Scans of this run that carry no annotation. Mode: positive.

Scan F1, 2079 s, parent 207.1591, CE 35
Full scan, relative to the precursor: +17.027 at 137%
{"productMz": [151.094, 133.095, 145.116, 89.062], "intensity": [100, 50, 31, 29]}

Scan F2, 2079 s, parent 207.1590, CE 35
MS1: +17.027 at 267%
{"productMz": [151.162, 133.076, 145.154], "intensity": [100, 50, 30]}

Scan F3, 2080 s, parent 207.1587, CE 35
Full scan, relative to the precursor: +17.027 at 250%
{"productMz": [151.091, 133.059, 145.053], "intensity": [100, 51, 31]}

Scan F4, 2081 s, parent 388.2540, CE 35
{"productMz": [371.172, 372.279], "intensity": [100, 10]}

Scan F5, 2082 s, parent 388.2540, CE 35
{"productMz": [371.155, 372.165], "intensity": [100, 11]}

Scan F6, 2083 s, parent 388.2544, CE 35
{"productMz": [371.174, 372.171], "intensity": [100, 12]}

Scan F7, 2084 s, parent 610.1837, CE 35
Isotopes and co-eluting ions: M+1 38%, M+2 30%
{"productMz": [355.044, 356.128, 267.019, 281.102, 591.180, 221.079, 284.920, 370.923, 268.082], "intensity": [100, 27, 22, 10, 9, 6, 5, 5, 5]}

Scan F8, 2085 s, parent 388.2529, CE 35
{"productMz": [371.213, 372.165], "intensity": [100, 13]}

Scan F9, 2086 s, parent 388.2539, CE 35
{"productMz": [371.168, 372.161], "intensity": [100, 11]}

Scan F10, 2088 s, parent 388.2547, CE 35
{"productMz": [371.169, 372.298], "intensity": [100, 12]}

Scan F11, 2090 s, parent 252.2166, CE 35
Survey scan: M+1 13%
{"productMz": [207.103, 208.091], "intensity": [100, 10]}

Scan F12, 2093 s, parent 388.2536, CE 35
{"productMz": [371.209, 372.253], "intensity": [100, 12]}

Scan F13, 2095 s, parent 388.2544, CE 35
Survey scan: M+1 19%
{"productMz": [371.204, 372.273], "intensity": [100, 13]}

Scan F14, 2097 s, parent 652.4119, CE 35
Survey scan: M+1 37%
{"productMz": [635.188, 636.275], "intensity": [100, 28]}

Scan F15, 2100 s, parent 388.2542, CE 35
{"productMz": [371.232, 372.267], "intensity": [100, 11]}

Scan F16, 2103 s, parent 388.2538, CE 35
{"productMz": [371.189, 372.136], "intensity": [100, 13]}

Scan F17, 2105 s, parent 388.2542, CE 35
{"productMz": [371.215, 372.173], "intensity": [100, 15]}

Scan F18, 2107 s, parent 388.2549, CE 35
{"productMz": [371.207, 372.214], "intensity": [100, 14]}

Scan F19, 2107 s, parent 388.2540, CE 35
{"productMz": [371.207, 372.306], "intensity": [100, 14]}

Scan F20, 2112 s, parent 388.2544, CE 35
{"productMz": [371.218, 372.248], "intensity": [100, 12]}

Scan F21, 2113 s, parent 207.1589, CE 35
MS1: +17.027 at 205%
{"productMz": [151.056, 133.090, 145.176], "intensity": [100, 54, 33]}

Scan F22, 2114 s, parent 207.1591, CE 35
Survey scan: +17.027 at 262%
{"productMz": [151.114, 133.050, 145.062, 89.080], "intensity": [100, 52, 33, 27]}

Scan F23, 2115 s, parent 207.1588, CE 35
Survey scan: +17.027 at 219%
{"productMz": [151.189, 133.166, 145.067, 89.054], "intensity": [100, 51, 30, 28]}

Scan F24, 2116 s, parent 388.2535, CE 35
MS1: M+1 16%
{"productMz": [371.182, 372.278], "intensity": [100, 13]}

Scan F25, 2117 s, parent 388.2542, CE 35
{"productMz": [371.218, 372.220], "intensity": [100, 13]}

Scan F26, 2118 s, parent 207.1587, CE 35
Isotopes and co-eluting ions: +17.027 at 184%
{"productMz": [151.106, 133.078, 145.074], "intensity": [100, 51, 33]}

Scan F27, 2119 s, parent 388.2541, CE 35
{"productMz": [371.181, 372.245], "intensity": [100, 14]}

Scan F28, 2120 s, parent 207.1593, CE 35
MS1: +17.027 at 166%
{"productMz": [151.071, 133.128, 145.094], "intensity": [100, 52, 32]}

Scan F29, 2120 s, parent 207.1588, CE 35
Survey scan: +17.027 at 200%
{"productMz": [151.114, 133.073, 145.174, 89.118], "intensity": [100, 51, 31, 26]}

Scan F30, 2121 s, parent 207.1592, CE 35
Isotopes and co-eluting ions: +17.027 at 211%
{"productMz": [151.108, 133.083, 145.073, 89.087], "intensity": [100, 54, 31, 25]}

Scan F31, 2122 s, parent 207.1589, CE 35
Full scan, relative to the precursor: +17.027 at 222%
{"productMz": [151.048, 133.099, 145.167, 152.105], "intensity": [100, 52, 33, 4]}

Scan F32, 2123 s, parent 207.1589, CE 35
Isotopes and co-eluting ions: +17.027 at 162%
{"productMz": [151.085, 133.064, 89.069, 145.042], "intensity": [100, 50, 30, 30]}

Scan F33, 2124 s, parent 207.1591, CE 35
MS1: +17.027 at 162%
{"productMz": [151.125, 133.147, 145.083, 89.100], "intensity": [100, 54, 32, 29]}

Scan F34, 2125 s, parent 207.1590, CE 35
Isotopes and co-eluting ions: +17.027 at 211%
{"productMz": [151.101, 133.088, 145.079], "intensity": [100, 50, 33]}

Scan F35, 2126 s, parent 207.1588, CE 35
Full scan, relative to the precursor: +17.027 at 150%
{"productMz": [151.107, 133.088, 145.069], "intensity": [100, 51, 31]}

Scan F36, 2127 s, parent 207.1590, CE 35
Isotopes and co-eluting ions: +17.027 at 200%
{"productMz": [151.100, 133.103, 145.063, 89.093], "intensity": [100, 54, 32, 28]}

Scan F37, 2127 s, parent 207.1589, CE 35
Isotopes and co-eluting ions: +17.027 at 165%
{"productMz": [151.184, 133.156, 145.078], "intensity": [100, 48, 32]}

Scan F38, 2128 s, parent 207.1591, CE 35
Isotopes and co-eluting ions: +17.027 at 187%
{"productMz": [151.075, 133.068, 145.098, 89.056, 152.096], "intensity": [100, 53, 30, 28, 4]}

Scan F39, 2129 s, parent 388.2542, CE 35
{"productMz": [371.176, 372.143], "intensity": [100, 11]}

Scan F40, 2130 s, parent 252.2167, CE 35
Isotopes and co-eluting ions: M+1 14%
{"productMz": [207.090, 208.188], "intensity": [100, 11]}

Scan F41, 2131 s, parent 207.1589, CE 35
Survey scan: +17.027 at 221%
{"productMz": [151.061, 145.164], "intensity": [100, 29]}

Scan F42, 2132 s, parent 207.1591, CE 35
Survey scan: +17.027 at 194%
{"productMz": [151.055, 133.067, 145.070, 89.075], "intensity": [100, 51, 31, 28]}

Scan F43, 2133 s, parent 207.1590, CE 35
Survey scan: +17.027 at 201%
{"productMz": [151.098, 133.077, 145.088], "intensity": [100, 54, 32]}

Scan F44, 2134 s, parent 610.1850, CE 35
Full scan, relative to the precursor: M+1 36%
{"productMz": [355.054, 356.039, 266.975, 281.132, 221.166, 370.921, 268.031, 591.155, 285.028], "intensity": [100, 26, 23, 12, 6, 6, 5, 5, 4]}

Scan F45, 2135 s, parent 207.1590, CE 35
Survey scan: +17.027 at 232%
{"productMz": [151.084, 133.178, 145.183], "intensity": [100, 55, 33]}

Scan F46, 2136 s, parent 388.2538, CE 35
{"productMz": [371.200, 372.179], "intensity": [100, 14]}

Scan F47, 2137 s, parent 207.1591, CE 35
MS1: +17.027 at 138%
{"productMz": [151.088, 133.099, 145.152, 89.104], "intensity": [100, 56, 32, 31]}

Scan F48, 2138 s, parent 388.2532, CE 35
{"productMz": [371.182, 372.298], "intensity": [100, 13]}

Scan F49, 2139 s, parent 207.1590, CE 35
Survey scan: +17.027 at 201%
{"productMz": [151.176, 133.169, 145.060], "intensity": [100, 54, 30]}

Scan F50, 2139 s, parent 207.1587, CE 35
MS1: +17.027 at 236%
{"productMz": [151.147, 145.089], "intensity": [100, 35]}

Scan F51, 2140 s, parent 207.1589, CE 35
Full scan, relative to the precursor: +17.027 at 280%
{"productMz": [151.104, 133.152, 145.099, 89.089], "intensity": [100, 51, 31, 29]}

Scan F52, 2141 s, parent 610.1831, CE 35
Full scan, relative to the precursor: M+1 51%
{"productMz": [355.026, 356.120, 267.005, 281.024, 591.192, 285.023, 370.939, 221.114], "intensity": [100, 28, 24, 9, 5, 5, 5, 5]}

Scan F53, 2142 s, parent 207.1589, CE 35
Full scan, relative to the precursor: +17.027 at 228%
{"productMz": [151.064, 133.175, 145.119, 89.068], "intensity": [100, 53, 33, 28]}

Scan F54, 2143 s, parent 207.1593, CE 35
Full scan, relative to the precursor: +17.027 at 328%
{"productMz": [151.067, 133.074, 145.106, 89.075], "intensity": [100, 52, 35, 29]}

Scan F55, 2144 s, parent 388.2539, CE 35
{"productMz": [371.176, 372.254], "intensity": [100, 13]}

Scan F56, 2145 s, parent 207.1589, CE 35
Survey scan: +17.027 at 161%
{"productMz": [151.079, 133.095, 145.105, 89.107], "intensity": [100, 53, 31, 29]}

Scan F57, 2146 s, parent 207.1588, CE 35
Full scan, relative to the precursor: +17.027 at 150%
{"productMz": [151.101, 133.113, 145.100, 89.110], "intensity": [100, 54, 31, 26]}

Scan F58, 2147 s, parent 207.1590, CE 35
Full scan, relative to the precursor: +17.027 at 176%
{"productMz": [151.054, 133.067, 145.099, 89.046], "intensity": [100, 52, 29, 27]}

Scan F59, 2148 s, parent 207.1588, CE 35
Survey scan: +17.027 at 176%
{"productMz": [151.072, 133.081, 145.098, 89.097, 152.084], "intensity": [100, 51, 32, 27, 4]}

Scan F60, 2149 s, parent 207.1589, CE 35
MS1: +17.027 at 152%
{"productMz": [151.048, 133.072, 145.178, 89.052], "intensity": [100, 52, 29, 28]}

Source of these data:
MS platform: LTQ-FT (Thermo Fisher Scientific)
Sample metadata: blank injection
Project: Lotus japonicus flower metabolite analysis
